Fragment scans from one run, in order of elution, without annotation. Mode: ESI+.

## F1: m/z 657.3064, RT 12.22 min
494.2621=326
495.2368=308
510.2628=406
537.2507=999
538.2496=575
553.2780=569
581.2733=676
582.2819=302
597.2754=659
598.2734=551
613.3038=965
614.3035=368
625.2643=880
626.2666=272

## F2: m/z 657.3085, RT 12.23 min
510.2579=380
511.2681=422
521.2548=259
537.2476=999
538.2555=586
553.2772=378
581.2762=618
582.2766=266
597.2691=909
598.2738=554
613.3011=966
614.3028=363
625.2659=678
626.2673=309

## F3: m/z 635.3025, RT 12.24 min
473.2021=63
474.1980=50
475.2160=112
487.2103=56
547.2672=186
548.2687=92
575.2639=999
576.2669=444
577.2720=97
579.2666=43
589.2405=91
603.2662=44
607.2875=275
608.2921=65

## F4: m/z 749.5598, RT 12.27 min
109.1006=173
131.0886=125
147.1177=199
161.1259=179
175.1447=167
189.1692=125
241.1987=146
259.2046=465
313.2734=999
333.2469=275
334.2458=162
521.4255=129
587.4587=108
589.4841=231

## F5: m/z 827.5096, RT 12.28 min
313.1765=272
331.1910=248
451.1917=133
519.2936=999
520.2930=268
521.2987=95
549.2803=140
591.3002=86
703.4034=171
729.4149=250
809.4058=104
809.4802=616
810.4886=334
811.4807=99

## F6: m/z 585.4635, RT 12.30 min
95.0874=602
109.1005=514
119.0870=492
133.1013=481
135.1185=593
145.1023=999
147.1183=696
159.1151=556
221.1552=521
261.2227=553
307.2232=578
335.2594=595
558.0159=793
567.4410=473

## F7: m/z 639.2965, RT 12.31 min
421.2393=198
422.2431=195
465.2324=182
466.2423=266
503.2454=186
507.2756=207
535.2672=612
536.2776=188
552.2738=999
553.2722=441
579.2581=580
580.2628=321
621.2722=218
622.2705=232

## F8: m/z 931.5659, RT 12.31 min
307.1575=55
313.2795=73
335.2557=78
336.2645=59
347.0927=59
405.1265=69
653.3118=999
654.3218=298
655.3053=102
681.3463=429
682.3444=188
683.3644=69
769.4957=97
770.5101=58

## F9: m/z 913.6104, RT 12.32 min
147.1190=100
161.1353=104
185.1317=96
241.1962=181
259.2081=845
260.2112=156
301.2146=99
313.2742=999
314.2766=134
333.2426=449
334.2444=130
367.2272=86
589.4792=277
590.4841=160

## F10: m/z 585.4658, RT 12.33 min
109.1031=616
121.1024=769
133.1017=779
135.1173=924
145.1022=606
147.1177=930
159.1196=813
173.1348=713
215.1803=565
261.2227=670
307.2270=750
335.2594=999
493.4039=562
567.4441=579

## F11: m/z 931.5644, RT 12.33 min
307.2236=65
313.2706=73
347.1028=72
653.3126=999
654.3164=329
655.3206=56
681.2572=57
681.3460=472
682.3497=224
769.4827=87
770.4868=68

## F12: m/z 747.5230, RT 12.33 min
121.1018=178
133.1032=216
135.1171=230
147.1168=174
149.1338=161
159.1186=177
215.1808=215
233.1920=162
259.2061=247
261.2215=278
307.2274=999
308.2315=183
335.2586=670
585.4531=214

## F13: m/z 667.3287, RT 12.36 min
487.2156=50
515.2093=42
534.2388=56
540.0145=53
562.2407=40
573.2115=62
573.2626=59
574.2551=61
575.2670=999
576.2747=257
603.2589=72
622.0290=190
635.2906=269
636.2849=103

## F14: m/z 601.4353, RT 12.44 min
119.0873=173
145.1018=160
147.0824=153
157.1037=168
159.1165=161
163.1120=208
165.0920=676
181.1224=189
185.1327=143
203.1445=387
221.1547=999
222.1578=209
247.1686=149
352.2390=147

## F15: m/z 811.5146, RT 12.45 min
119.0847=51
184.0754=900
185.0759=85
315.1972=53
366.2395=48
519.2474=43
519.2847=288
533.2220=43
533.2817=118
627.5524=45
737.1436=40
808.5277=73
809.5598=54
811.5036=999

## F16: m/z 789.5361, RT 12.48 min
119.0875=59
121.1040=57
133.1001=60
159.1169=53
184.0744=680
219.1759=875
220.1789=160
275.2012=417
276.2040=51
335.2585=999
336.2623=161
349.2386=193
609.4499=382
610.4534=166

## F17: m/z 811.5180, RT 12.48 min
97.0321=66
184.0737=861
185.0812=66
219.1736=85
315.1926=464
316.1988=105
335.2553=215
519.2923=999
520.2961=296
533.2701=539
534.2739=125
649.4440=58
808.5292=97
809.5304=96

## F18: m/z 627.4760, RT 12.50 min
121.1010=220
219.1759=999
220.1806=269
275.2012=417
335.2576=499
546.2591=913
547.2693=557
574.2523=495
606.2808=435
607.2832=379
624.0367=465
624.2880=456
625.0350=206
625.2937=296

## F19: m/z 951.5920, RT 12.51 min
276.2020=234
335.2438=196
349.2335=199
659.3575=319
660.3845=199
695.3191=539
811.4885=999
812.5042=614

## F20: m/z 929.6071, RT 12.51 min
105.0723=126
131.0847=87
135.1200=83
219.1735=782
220.1798=343
275.1998=538
276.2044=199
313.2753=938
314.2747=183
349.2388=472
350.2402=91
587.4675=999
588.4717=367
589.4643=85

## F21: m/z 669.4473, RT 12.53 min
93.0712=105
193.1266=109
281.1775=106
299.0697=228
335.1812=999
337.1938=122
355.0754=124
391.1902=157
391.2161=312
541.3921=234
543.4067=175
622.0275=480
667.4006=110
667.4465=141

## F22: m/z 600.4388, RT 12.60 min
119.0861=157
145.1020=166
147.0816=176
157.1034=121
159.1175=113
163.1121=135
165.0919=626
203.1443=326
221.1548=999
222.1570=110
247.1694=134
287.2011=129
340.2394=162
440.2929=135

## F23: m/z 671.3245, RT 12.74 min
508.2850=374
524.2778=511
525.2808=612
551.2645=932
552.2725=498
567.2949=388
595.2879=615
596.2944=260
611.2854=980
612.2932=679
627.3179=999
628.3125=462
639.2806=718
640.2832=335

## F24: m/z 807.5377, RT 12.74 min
86.0985=48
184.0756=999
185.0372=50
304.2563=53
333.2085=87
335.2636=60
337.2663=67
497.2938=129
499.3133=49
551.2830=165
552.2846=65
585.4012=51
637.4073=59
804.4873=63

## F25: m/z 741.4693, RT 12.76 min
134.9829=122
137.0580=118
184.0730=258
276.2094=94
277.1794=194
307.2827=110
335.1837=116
351.2140=93
373.2014=124
469.2792=110
491.2653=999
492.2677=301
629.4393=911
630.4371=379

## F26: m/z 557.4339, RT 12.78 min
121.1013=509
133.1014=656
135.1172=480
145.1019=570
147.1187=530
173.1336=408
187.1453=388
215.1816=613
217.1939=376
231.1751=500
233.1926=417
307.2299=999
309.2413=376
465.3758=498

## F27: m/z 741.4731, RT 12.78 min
137.0593=48
184.0751=27
215.1818=34
243.0823=58
277.1789=77
306.2770=54
307.2268=86
308.2298=25
469.2753=55
491.2614=999
492.2632=225
493.2784=38
629.4397=174
630.4504=49

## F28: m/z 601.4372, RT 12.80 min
119.0857=137
133.1029=122
145.1018=209
147.0817=171
159.1185=130
165.0926=726
181.1233=133
197.1327=133
203.1439=284
221.1547=999
222.1602=142
247.1701=125
287.2007=123
340.2375=130

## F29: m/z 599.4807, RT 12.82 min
121.1031=201
133.1008=207
137.0978=160
145.1033=162
147.1175=166
151.0768=194
160.0902=158
163.1133=181
165.0926=511
185.1329=185
203.1445=291
211.1484=161
221.1554=999
247.1723=180

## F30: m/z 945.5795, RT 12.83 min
165.0005=244
325.0723=244
667.3304=999
668.3392=379
681.3435=900
682.3317=438
783.5233=518

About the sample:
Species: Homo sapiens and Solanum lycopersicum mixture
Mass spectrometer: maXis
Preparation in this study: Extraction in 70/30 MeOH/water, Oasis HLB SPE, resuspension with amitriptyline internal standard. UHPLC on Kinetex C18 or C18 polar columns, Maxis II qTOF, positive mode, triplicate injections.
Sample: extract: 70/30 methanol/water, SPE Oasis HLB; serum percent: 0; material: mixture of human serum (NIST SRM 1950), human fecal extracts and tomato seedling extract
Study: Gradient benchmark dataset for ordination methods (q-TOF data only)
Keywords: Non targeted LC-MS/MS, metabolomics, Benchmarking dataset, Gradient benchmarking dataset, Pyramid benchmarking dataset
